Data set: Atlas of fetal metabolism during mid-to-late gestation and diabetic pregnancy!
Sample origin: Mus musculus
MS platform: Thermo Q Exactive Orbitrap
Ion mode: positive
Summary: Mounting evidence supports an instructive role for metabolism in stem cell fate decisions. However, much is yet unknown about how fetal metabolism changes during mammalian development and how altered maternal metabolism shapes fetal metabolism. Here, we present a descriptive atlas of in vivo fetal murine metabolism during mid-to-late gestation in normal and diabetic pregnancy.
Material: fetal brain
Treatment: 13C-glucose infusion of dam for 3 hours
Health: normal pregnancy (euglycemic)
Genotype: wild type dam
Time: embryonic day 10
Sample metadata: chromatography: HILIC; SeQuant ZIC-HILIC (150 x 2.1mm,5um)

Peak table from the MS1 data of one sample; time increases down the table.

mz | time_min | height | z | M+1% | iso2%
219.988 | 22.58 | 5.8e3 | - | - | -
125.019 | 22.58 | 5.8e3 | - | - | -
186.036 | 22.58 | 5.6e3 | - | - | -
419.913 | 22.58 | 4.4e3 | - | - | -
186.944 | 22.63 | 5.5e4 | - | - | -
122.006 | 22.63 | 5.0e4 | 1 | 14 | 14
120.972 | 22.63 | 4.8e4 | - | - | -
202.921 | 22.63 | 4.2e4 | - | - | -
137.983 | 22.63 | 4.1e4 | - | - | -
97.992 | 22.63 | 4.0e4 | - | - | -
162.929 | 22.63 | 3.5e4 | - | - | -
203.955 | 22.63 | 2.5e4 | - | - | -
166.064 | 22.63 | 2.2e4 | - | - | -
136.949 | 22.63 | 1.8e4 | - | - | -
239.963 | 22.63 | 1.5e4 | - | - | -
200.931 | 22.63 | 8.7e3 | - | - | -
240.997 | 22.63 | 7.7e3 | - | - | -
225.019 | 22.63 | 5.9e3 | - | - | -
221.023 | 22.63 | 5.3e3 | - | - | -
135.066 | 22.70 | 3.6e4 | - | - | -
274.056 | 22.70 | 3.1e4 | - | - | -
275.090 | 22.70 | 2.9e4 | - | - | -
226.936 | 22.70 | 2.2e4 | - | - | -
291.067 | 22.70 | 2.1e4 | - | - | -
163.032 | 22.70 | 2.1e4 | - | - | -
290.034 | 22.70 | 2.1e4 | - | - | -
268.892 | 22.70 | 1.3e4 | - | - | -
356.005 | 22.70 | 1.1e4 | - | - | -
340.028 | 22.70 | 9.4e3 | - | - | -
128.953 | 22.75 | 9.5e4 | - | - | -
217.179 | 22.75 | 6.6e4 | - | - | -
212.105 | 22.80 | 7.0e4 | - | - | -
212.130 | 22.80 | 5.6e4 | - | - | -
212.081 | 22.80 | 3.3e4 | - | - | -
212.136 | 22.80 | 2.9e4 | - | - | -
423.247 | 22.80 | 2.5e4 | - | - | -
212.054 | 22.80 | 2.4e4 | - | - | -
438.377 | 22.80 | 1.9e4 | - | - | -
129.127 | 22.80 | 1.6e4 | - | - | -
296.050 | 22.80 | 1.6e4 | - | - | -
126.052 | 22.80 | 1.5e4 | - | - | -
223.063 | 22.80 | 1.1e4 | - | - | -
279.158 | 22.86 | 3.0e5 | 1 | 15 | -
290.268 | 22.86 | 1.4e5 | 1 | 15 | -
432.236 | 22.86 | 1.2e5 | 1 | 25 | -
415.210 | 22.86 | 7.6e4 | 1 | 22 | -
329.004 | 22.86 | 5.9e4 | - | - | -
327.007 | 22.86 | 5.7e4 | - | - | -
332.278 | 22.86 | 4.6e4 | - | - | -
288.252 | 22.86 | 3.5e4 | - | - | -
351.936 | 22.86 | 3.0e4 | - | - | -
297.959 | 22.86 | 2.9e4 | - | - | -
370.232 | 22.86 | 2.8e4 | - | - | -
318.299 | 22.86 | 2.7e4 | - | - | -
394.351 | 22.86 | 2.3e4 | - | - | -
374.902 | 22.86 | 2.3e4 | - | - | -
261.159 | 22.86 | 2.1e4 | - | - | -
350.325 | 22.86 | 2.0e4 | - | - | -
375.936 | 22.86 | 2.0e4 | - | - | -
378.899 | 22.86 | 2.0e4 | - | - | -
316.283 | 22.86 | 1.9e4 | - | - | -
418.892 | 22.86 | 1.9e4 | - | - | -
249.184 | 22.86 | 1.9e4 | - | - | -
226.179 | 22.86 | 1.8e4 | - | - | -
177.127 | 22.86 | 1.8e4 | - | - | -
306.299 | 22.86 | 1.8e4 | - | - | -
331.001 | 22.86 | 1.7e4 | - | - | -
299.257 | 22.86 | 1.5e4 | - | - | -
293.221 | 22.86 | 1.5e4 | - | - | -
336.179 | 22.86 | 1.4e4 | - | - | -
246.195 | 22.86 | 1.4e4 | - | - | -
408.367 | 22.86 | 1.3e4 | - | - | -
283.262 | 22.86 | 1.2e4 | - | - | -
251.127 | 22.86 | 1.2e4 | - | - | -
130.050 | 22.86 | 1.1e4 | - | - | -
340.040 | 22.86 | 1.1e4 | - | - | -
316.187 | 22.86 | 1.0e4 | - | - | -
450.009 | 22.86 | 1.0e4 | - | - | -
229.179 | 22.86 | 7.5e3 | - | - | -
400.243 | 22.91 | 2.1e5 | 1 | 23 | -
149.023 | 22.91 | 2.0e5 | 1 | 8 | -
447.913 | 22.91 | 1.0e5 | - | - | -
383.216 | 22.91 | 1.0e5 | 1 | 20 | -
278.210 | 22.91 | 9.2e4 | 1 | 19 | -
449.910 | 22.91 | 8.8e4 | - | - | -
430.886 | 22.91 | 7.7e4 | - | - | -
212.086 | 22.91 | 6.8e4 | - | - | -
432.884 | 22.91 | 6.6e4 | - | - | -
330.169 | 22.91 | 6.5e4 | 1 | 21 | -
205.085 | 22.91 | 6.3e4 | - | - | -
445.916 | 22.91 | 5.4e4 | - | - | -
272.257 | 22.91 | 5.0e4 | - | - | -
295.237 | 22.91 | 4.7e4 | - | - | -
190.049 | 22.91 | 4.6e4 | - | - | -
428.889 | 22.91 | 4.4e4 | - | - | -
315.252 | 22.91 | 4.2e4 | - | - | -
258.242 | 22.91 | 4.0e4 | - | - | -
451.907 | 22.91 | 3.9e4 | - | - | -
406.221 | 22.91 | 3.5e4 | 1 | 27 | -
244.226 | 22.91 | 3.5e4 | - | - | -
300.288 | 22.91 | 3.5e4 | - | - | -
211.169 | 22.91 | 3.4e4 | - | - | -
330.216 | 22.91 | 2.9e4 | - | - | -
680.478 | 22.91 | 2.9e4 | 1 | 40 | -
258.205 | 22.91 | 2.7e4 | - | - | -
434.880 | 22.91 | 2.7e4 | - | - | -
222.148 | 22.91 | 2.6e4 | - | - | -
267.205 | 22.91 | 2.6e4 | - | - | -
353.265 | 22.91 | 2.6e4 | - | - | -
297.159 | 22.91 | 2.6e4 | - | - | -
196.080 | 22.91 | 2.5e4 | - | - | -
381.296 | 22.91 | 2.4e4 | - | - | -
212.033 | 22.91 | 2.4e4 | - | - | -
346.980 | 22.91 | 2.3e4 | - | - | -
287.221 | 22.91 | 2.2e4 | - | - | -
227.211 | 22.91 | 2.2e4 | - | - | -
227.200 | 22.91 | 2.2e4 | - | - | -
212.072 | 22.91 | 2.2e4 | - | - | -
216.195 | 22.91 | 2.1e4 | - | - | -
86.060 | 22.91 | 2.1e4 | - | - | -
232.190 | 22.91 | 2.0e4 | - | - | -
162.112 | 22.91 | 1.9e4 | - | - | -
225.195 | 22.91 | 1.9e4 | - | - | -
335.156 | 22.91 | 1.9e4 | - | - | -
336.325 | 22.91 | 1.9e4 | - | - | -
242.210 | 22.91 | 1.8e4 | - | - | -
166.086 | 22.91 | 1.8e4 | - | - | -
328.201 | 22.91 | 1.8e4 | - | - | -
230.210 | 22.91 | 1.8e4 | - | - | -
255.231 | 22.91 | 1.8e4 | - | - | -
310.200 | 22.91 | 1.7e4 | - | - | -
91.055 | 22.91 | 1.7e4 | - | - | -
193.158 | 22.91 | 1.7e4 | - | - | -
111.117 | 22.91 | 1.7e4 | - | - | -
262.237 | 22.91 | 1.6e4 | - | - | -
376.341 | 22.91 | 1.6e4 | - | - | -
174.148 | 22.91 | 1.5e4 | - | - | -
201.184 | 22.91 | 1.5e4 | - | - | -
240.195 | 22.91 | 1.5e4 | - | - | -
545.997 | 22.91 | 1.5e4 | - | - | -
91.054 | 22.91 | 1.4e4 | - | - | -
284.196 | 22.91 | 1.4e4 | - | - | -
243.137 | 22.91 | 1.4e4 | - | - | -
234.184 | 22.91 | 1.4e4 | - | - | -
388.210 | 22.91 | 1.2e4 | - | - | -
257.221 | 22.91 | 1.2e4 | - | - | -
209.189 | 22.91 | 1.2e4 | - | - | -
223.168 | 22.91 | 1.1e4 | - | - | -
257.247 | 22.91 | 1.0e4 | - | - | -
241.215 | 22.91 | 1.0e4 | - | - | -
270.242 | 22.91 | 1.0e4 | - | - | -
221.016 | 22.91 | 1.0e4 | - | - | -
331.200 | 22.91 | 9.8e3 | - | - | -
283.164 | 22.91 | 9.4e3 | - | - | -
373.944 | 22.91 | 8.8e3 | - | - | -
237.195 | 22.97 | 2.4e5 | 1 | 14 | -
338.340 | 22.97 | 2.3e5 | 1 | 23 | -
249.195 | 22.97 | 1.3e5 | 1 | 16 | -
238.179 | 22.97 | 1.2e5 | 1 | 16 | -
117.070 | 22.97 | 9.9e4 | - | - | -
250.179 | 22.97 | 9.2e4 | 1 | 17 | -
228.231 | 22.97 | 7.1e4 | - | - | -
200.200 | 22.97 | 4.7e4 | - | - | -
405.198 | 22.97 | 4.5e4 | 1 | 20 | -
212.011 | 22.97 | 4.3e4 | - | - | -
172.169 | 22.97 | 4.1e4 | - | - | -
200.164 | 22.97 | 4.1e4 | - | - | -
220.169 | 22.97 | 3.9e4 | - | - | -
214.179 | 22.97 | 3.4e4 | - | - | -
186.185 | 22.97 | 3.2e4 | - | - | -
212.117 | 22.97 | 3.0e4 | - | - | -
256.226 | 22.97 | 2.7e4 | - | - | -
355.367 | 22.97 | 2.6e4 | - | - | -
241.085 | 22.97 | 2.6e4 | - | - | -
214.216 | 22.97 | 2.5e4 | - | - | -
198.185 | 22.97 | 2.4e4 | - | - | -
242.247 | 22.97 | 2.3e4 | - | - | -
353.206 | 22.97 | 2.3e4 | - | - | -
231.116 | 22.97 | 2.2e4 | - | - | -
219.098 | 22.97 | 2.1e4 | - | - | -
224.200 | 22.97 | 2.1e4 | - | - | -
251.175 | 22.97 | 2.0e4 | - | - | -
161.096 | 22.97 | 1.8e4 | - | - | -
163.075 | 22.97 | 1.7e4 | - | - | -
165.102 | 22.97 | 1.6e4 | - | - | -
286.200 | 22.97 | 1.5e4 | - | - | -
327.077 | 22.97 | 1.5e4 | - | - | -
370.981 | 22.97 | 1.3e4 | - | - | -
170.153 | 22.97 | 1.3e4 | - | - | -
270.278 | 22.97 | 1.3e4 | - | - | -
263.211 | 22.97 | 1.2e4 | - | - | -
223.180 | 22.97 | 1.2e4 | - | - | -
188.164 | 22.97 | 1.2e4 | - | - | -
146.117 | 22.97 | 1.1e4 | - | - | -
208.169 | 22.97 | 1.1e4 | - | - | -
204.159 | 22.97 | 1.1e4 | - | - | -
168.138 | 22.97 | 1.0e4 | - | - | -
421.172 | 22.97 | 9.8e3 | - | - | -
155.117 | 22.97 | 9.3e3 | - | - | -
239.127 | 22.97 | 9.2e3 | - | - | -
179.117 | 22.97 | 9.2e3 | - | - | -
179.106 | 22.97 | 8.5e3 | - | - | -
298.273 | 22.97 | 8.0e3 | - | - | -
236.073 | 23.02 | 1.3e5 | 1 | 12 | -
256.263 | 23.02 | 1.2e5 | 1 | 17 | -
212.062 | 23.02 | 5.4e4 | - | - | -
181.133 | 23.02 | 5.1e4 | - | - | -
151.086 | 23.02 | 3.9e4 | - | - | -
210.185 | 23.02 | 3.9e4 | - | - | -
188.957 | 23.02 | 3.6e4 | - | - | -
219.047 | 23.02 | 3.4e4 | - | - | -
190.957 | 23.02 | 3.0e4 | - | - | -
180.101 | 23.02 | 2.7e4 | - | - | -
284.294 | 23.02 | 2.3e4 | - | - | -
144.138 | 23.02 | 1.9e4 | - | - | -
230.117 | 23.02 | 1.8e4 | - | - | -
194.153 | 23.02 | 1.8e4 | - | - | -
226.122 | 23.02 | 1.8e4 | - | - | -
156.138 | 23.02 | 1.7e4 | - | - | -
433.355 | 23.02 | 1.7e4 | - | - | -
162.091 | 23.02 | 1.6e4 | - | - | -
299.304 | 23.02 | 1.6e4 | - | - | -
95.061 | 23.02 | 1.6e4 | - | - | -
209.060 | 23.02 | 1.5e4 | - | - | -
182.117 | 23.02 | 1.4e4 | - | - | -
247.179 | 23.02 | 1.3e4 | - | - | -
154.122 | 23.02 | 1.3e4 | - | - | -
310.309 | 23.02 | 1.2e4 | - | - | -
178.122 | 23.02 | 9.1e3 | - | - | -
220.132 | 23.08 | 1.1e5 | 1 | 13 | -
169.133 | 23.08 | 7.1e4 | - | - | -
212.014 | 23.08 | 2.8e4 | - | - | -
212.179 | 23.08 | 2.1e4 | - | - | -
236.200 | 23.08 | 2.0e4 | - | - | -
181.169 | 23.08 | 2.0e4 | - | - | -
250.987 | 23.08 | 1.6e4 | - | - | -
202.122 | 23.14 | 8.7e4 | 1 | 15 | -
158.096 | 23.14 | 4.0e4 | - | - | -
226.158 | 23.14 | 2.0e4 | - | - | -
195.185 | 23.14 | 1.7e4 | - | - | -
147.076 | 23.14 | 1.5e4 | - | - | -
132.076 | 23.14 | 1.3e4 | - | - | -
614.569 | 23.14 | 1.1e4 | - | - | -
139.123 | 23.14 | 1.0e4 | - | - | -
313.320 | 23.14 | 9.3e3 | - | - | -
257.098 | 23.14 | 9.0e3 | - | - | -
246.242 | 23.19 | 2.3e5 | 1 | 13 | -
218.211 | 23.19 | 6.7e4 | - | - | -
122.060 | 23.19 | 5.0e4 | - | - | -
144.080 | 23.19 | 2.1e4 | - | - | -
184.169 | 23.19 | 1.8e4 | - | - | -
195.112 | 23.19 | 1.3e4 | - | - | -
219.148 | 23.19 | 7.7e3 | - | - | -
285.289 | 23.19 | 6.2e3 | - | - | -
156.080 | 23.19 | 6.2e3 | - | - | -
138.066 | 23.25 | 1.7e4 | - | - | -
198.055 | 23.25 | 9.4e3 | - | - | -
130.065 | 23.25 | 6.2e3 | - | - | -
224.907 | 23.25 | 5.8e3 | - | - | -
180.080 | 23.30 | 5.9e3 | - | - | -
110.060 | 23.30 | 4.6e3 | - | - | -
147.055 | 23.36 | 5.8e3 | - | - | -
170.997 | 23.36 | 4.8e3 | - | - | -
164.970 | 23.42 | 8.9e3 | - | - | -
224.091 | 23.42 | 4.1e3 | - | - | -
111.080 | 23.42 | 3.4e3 | - | - | -
154.990 | 23.48 | 1.6e4 | - | - | -
186.952 | 23.55 | 1.4e4 | - | - | -
212.115 | 23.55 | 8.0e3 | - | - | -
308.090 | 23.55 | 7.1e3 | - | - | -
151.032 | 23.55 | 6.3e3 | - | - | -
188.947 | 23.55 | 5.5e3 | - | - | -
156.990 | 23.55 | 5.0e3 | - | - | -
270.314 | 23.61 | 8.5e3 | - | - | -
298.345 | 23.61 | 6.3e3 | - | - | -
243.194 | 23.72 | 4.0e3 | - | - | -
242.283 | 23.78 | 2.3e4 | 1 | 16 | -
214.252 | 23.78 | 2.0e4 | - | - | -
169.001 | 23.78 | 1.3e4 | - | - | -
139.987 | 23.78 | 4.1e3 | - | - | -
269.210 | 23.78 | 3.9e3 | - | - | -
202.963 | 23.84 | 9.1e3 | - | - | -
216.979 | 23.84 | 6.6e3 | - | - | -
216.942 | 23.84 | 4.8e3 | - | - | -
81.017 | 23.84 | 3.4e3 | - | - | -
194.997 | 23.90 | 3.6e4 | - | - | -
214.983 | 23.90 | 1.8e4 | - | - | -
183.992 | 23.90 | 3.8e3 | - | - | -
180.981 | 23.96 | 1.7e4 | - | - | -
207.017 | 23.96 | 1.4e4 | - | - | -
212.024 | 23.96 | 5.4e3 | - | - | -
212.173 | 24.02 | 1.0e4 | - | - | -
366.072 | 24.02 | 5.0e3 | - | - | -
178.986 | 24.08 | 4.4e4 | - | - | -
200.967 | 24.08 | 2.4e4 | - | - | -
181.996 | 24.08 | 8.4e3 | - | - | -
196.016 | 24.08 | 5.6e3 | - | - | -
209.012 | 24.08 | 5.2e3 | - | - | -
177.085 | 24.08 | 4.5e3 | - | - | -
137.024 | 24.08 | 4.3e3 | - | - | -
193.001 | 24.14 | 9.6e4 | 1 | 7 | -
196.012 | 24.14 | 1.3e4 | - | - | -
198.008 | 24.14 | 5.8e3 | - | - | -
244.262 | 24.14 | 5.1e3 | - | - | -
178.122 | 24.14 | 4.7e3 | - | - | -
322.035 | 24.14 | 4.4e3 | - | - | -
371.314 | 24.14 | 3.9e3 | - | - | -
211.096 | 24.20 | 3.6e3 | - | - | -
361.210 | 24.20 | 3.5e3 | - | - | -
210.028 | 24.26 | 1.2e4 | - | - | -
177.148 | 24.26 | 5.1e3 | - | - | -
171.105 | 24.26 | 4.9e3 | - | - | -
181.014 | 24.26 | 4.5e3 | - | - | -
218.110 | 24.26 | 3.7e3 | - | - | -
202.216 | 24.32 | 3.8e3 | - | - | -
294.132 | 24.32 | 3.6e3 | - | - | -
196.994 | 24.38 | 5.0e3 | - | - | -
408.367 | 24.38 | 4.4e3 | - | - | -
211.143 | 24.44 | 4.5e3 | - | - | -
145.985 | 24.62 | 3.8e3 | - | - | -
230.130 | 24.68 | 4.1e3 | - | - | -
137.096 | 24.68 | 3.6e3 | - | - | -
224.091 | 24.74 | 3.7e3 | - | - | -
195.137 | 24.80 | 5.0e3 | - | - | -
173.128 | 24.80 | 4.5e3 | - | - | -
238.199 | 24.80 | 3.9e3 | - | - | -
82.053 | 24.86 | 4.6e3 | - | - | -
212.013 | 24.92 | 3.2e4 | - | - | -
194.153 | 24.92 | 1.1e4 | - | - | -
171.053 | 24.92 | 1.0e4 | - | - | -
258.278 | 24.92 | 5.3e3 | - | - | -
333.188 | 24.92 | 3.7e3 | - | - | -
167.081 | 24.92 | 3.4e3 | - | - | -
409.243 | 24.98 | 4.9e3 | - | - | -
138.055 | 24.98 | 4.4e3 | - | - | -
254.149 | 24.98 | 4.4e3 | - | - | -
241.144 | 24.98 | 4.0e3 | - | - | -
89.071 | 24.98 | 3.9e3 | - | - | -
212.063 | 25.04 | 1.3e4 | - | - | -
259.189 | 25.04 | 3.6e3 | - | - | -
247.226 | 25.10 | 4.9e3 | - | - | -
215.138 | 25.10 | 4.4e3 | - | - | -
94.065 | 25.10 | 4.0e3 | - | - | -
315.148 | 25.16 | 5.5e3 | - | - | -
230.210 | 25.16 | 5.2e3 | - | - | -
194.128 | 25.16 | 4.0e3 | - | - | -
249.184 | 25.16 | 4.0e3 | - | - | -
323.168 | 25.22 | 5.0e3 | - | - | -
324.143 | 25.22 | 3.9e3 | - | - | -
123.040 | 25.22 | 3.9e3 | - | - | -
212.010 | 25.28 | 1.5e4 | - | - | -
394.044 | 25.28 | 5.5e3 | - | - | -
230.247 | 25.34 | 5.3e4 | 1 | 17 | -
319.165 | 25.40 | 4.2e3 | - | - | -
177.090 | 25.40 | 4.0e3 | - | - | -
212.062 | 25.45 | 2.1e4 | - | - | -
294.132 | 25.45 | 4.2e3 | - | - | -
215.157 | 25.45 | 4.1e3 | - | - | -
212.130 | 25.51 | 2.7e4 | - | - | -
159.149 | 25.51 | 7.5e3 | - | - | -
209.059 | 25.51 | 5.3e3 | - | - | -
185.128 | 25.51 | 5.0e3 | - | - | -
241.179 | 25.51 | 5.0e3 | - | - | -
256.226 | 25.51 | 4.9e3 | - | - | -
371.314 | 25.51 | 4.6e3 | - | - | -
155.143 | 25.51 | 4.6e3 | - | - | -
421.320 | 25.51 | 4.5e3 | - | - | -
210.185 | 25.51 | 4.5e3 | - | - | -
111.080 | 25.51 | 4.1e3 | - | - | -
171.120 | 25.57 | 7.1e3 | - | - | -
171.105 | 25.57 | 5.3e3 | - | - | -
346.030 | 25.57 | 4.3e3 | - | - | -
113.060 | 25.57 | 4.1e3 | - | - | -
304.299 | 25.63 | 1.5e4 | - | - | -
341.217 | 25.63 | 5.9e3 | - | - | -
138.091 | 25.63 | 5.1e3 | - | - | -
237.185 | 25.63 | 4.8e3 | - | - | -
242.283 | 25.63 | 4.5e3 | - | - | -
196.016 | 25.63 | 4.5e3 | - | - | -
212.175 | 25.69 | 2.5e4 | - | - | -
171.106 | 25.69 | 6.3e3 | - | - | -
410.182 | 25.69 | 4.6e3 | - | - | -
246.169 | 25.69 | 3.9e3 | - | - | -
212.115 | 25.75 | 8.7e3 | - | - | -
212.069 | 25.75 | 6.9e3 | - | - | -
515.985 | 25.75 | 4.9e3 | - | - | -
225.195 | 25.75 | 4.1e3 | - | - | -
224.091 | 25.80 | 4.0e3 | - | - | -
422.183 | 25.80 | 4.0e3 | - | - | -
140.070 | 25.86 | 4.2e3 | - | - | -
202.216 | 25.92 | 2.4e4 | - | - | -
257.099 | 25.92 | 4.9e3 | - | - | -
89.071 | 25.98 | 4.3e3 | - | - | -
228.268 | 26.04 | 8.2e3 | - | - | -
490.978 | 26.04 | 5.8e3 | - | - | -
103.087 | 26.04 | 4.1e3 | - | - | -
215.138 | 26.04 | 4.0e3 | - | - | -
215.102 | 26.04 | 3.9e3 | - | - | -
269.210 | 26.09 | 4.0e3 | - | - | -
194.153 | 26.15 | 8.4e3 | - | - | -
